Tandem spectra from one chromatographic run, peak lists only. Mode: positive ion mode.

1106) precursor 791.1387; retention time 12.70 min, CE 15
675.905|1.00,457.274|0.93,510.893|0.91,629.813|0.89,664.609|0.83,752.221|0.80,490.313|0.73,778.725|0.73,739.259|0.71,686.592|0.66
688.465|0.62,708.451|0.56,219.159|0.55,257.833|0.55,606.611|0.54,549.323|0.53,387.224|0.51,530.307|0.51

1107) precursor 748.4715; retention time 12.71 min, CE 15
527.084|1.00,522.825|0.60,387.232|0.55,533.526|0.53,704.690|0.47,699.927|0.41,600.712|0.40,690.930|0.40,497.794|0.38,740.818|0.37
715.444|0.36,666.690|0.34,705.095|0.34,525.830|0.32,663.647|0.32,437.920|0.29,381.896|0.27,562.836|0.27

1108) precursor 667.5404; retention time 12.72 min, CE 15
489.102|1.00,563.603|1.00,283.260|0.99,625.373|0.88,592.754|0.87,554.342|0.78,420.011|0.76,413.260|0.69,649.891|0.69,373.887|0.60
524.516|0.51,268.189|0.48,90.977|0.47,453.271|0.46,558.348|0.46,127.037|0.41,359.201|0.41,563.352|0.41

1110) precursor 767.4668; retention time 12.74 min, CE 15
753.248|1.00,749.297|0.71,630.915|0.54,89.059|0.53,719.841|0.52,575.349|0.50,765.350|0.48,618.121|0.48,745.807|0.46,531.747|0.45
660.656|0.41,604.712|0.40,537.842|0.39,745.305|0.39,724.317|0.38,759.465|0.38,750.268|0.37,759.481|0.36

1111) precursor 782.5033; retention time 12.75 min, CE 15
184.073|1.00,727.036|0.86,759.993|0.84,762.982|0.80,548.589|0.79,746.914|0.65,729.019|0.59,548.072|0.56,768.903|0.53,438.299|0.52
754.036|0.49,706.639|0.46,723.535|0.40,763.481|0.39,782.498|0.39,678.155|0.35,770.300|0.34,103.076|0.33

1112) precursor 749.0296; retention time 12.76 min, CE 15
494.932|1.00,728.133|0.88,749.022|0.82,616.386|0.76,717.453|0.74,740.295|0.73,718.775|0.72,729.124|0.71,466.792|0.70,742.467|0.64
502.319|0.61,578.853|0.61,87.063|0.58,516.653|0.53,740.463|0.50,712.005|0.50,390.738|0.49,510.809|0.49

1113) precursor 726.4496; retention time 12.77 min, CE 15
681.214|1.00,477.575|0.67,719.601|0.60,718.047|0.58,407.743|0.57,492.299|0.52,695.626|0.49,708.941|0.49,678.207|0.48,252.162|0.46
655.079|0.45,591.364|0.43,519.473|0.42,640.071|0.38,709.830|0.37,701.871|0.37,602.866|0.34,634.104|0.34

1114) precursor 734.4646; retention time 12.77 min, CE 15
489.969|1.00,602.870|0.67,489.798|0.63,400.230|0.55,621.705|0.54,728.765|0.48,549.515|0.46,547.337|0.44,637.632|0.43,571.359|0.39
503.324|0.38,597.537|0.36,365.221|0.36,585.695|0.36,636.433|0.34,562.858|0.33,131.091|0.32,477.799|0.32

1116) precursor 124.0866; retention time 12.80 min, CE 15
107.061|1.00,89.043|0.91,124.084|0.73,74.053|0.62,92.048|0.57,86.962|0.49,65.065|0.42,121.892|0.39,119.861|0.38,83.059|0.37
81.024|0.36,101.092|0.36,108.056|0.36,87.121|0.35,116.899|0.32,80.952|0.30,90.053|0.30,115.951|0.28

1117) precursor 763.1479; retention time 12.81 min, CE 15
649.136|1.00,689.095|0.96,556.672|0.85,763.151|0.76,457.027|0.72,738.453|0.72,731.943|0.69,740.270|0.67,739.762|0.66,618.546|0.61
322.302|0.60,533.922|0.59,698.419|0.57,555.834|0.57,519.555|0.55,531.567|0.50,743.136|0.50,469.950|0.49

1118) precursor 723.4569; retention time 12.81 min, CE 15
620.045|1.00,469.949|0.76,662.822|0.75,509.659|0.68,536.530|0.65,592.100|0.64,472.879|0.58,714.405|0.51,612.119|0.48,699.764|0.44
358.705|0.43,714.450|0.43,721.677|0.40,573.848|0.40,499.820|0.36,616.732|0.34,625.373|0.31,547.018|0.30

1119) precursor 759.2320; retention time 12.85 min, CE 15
184.074|1.00,435.996|0.73,569.853|0.70,640.769|0.60,675.426|0.54,716.928|0.54,583.569|0.53,455.378|0.50,615.872|0.46,446.312|0.42
89.061|0.41,700.685|0.39,578.350|0.37,712.790|0.35,606.038|0.34,572.365|0.33,654.418|0.33,685.608|0.33

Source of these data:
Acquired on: Waters SYNAPT G2-S
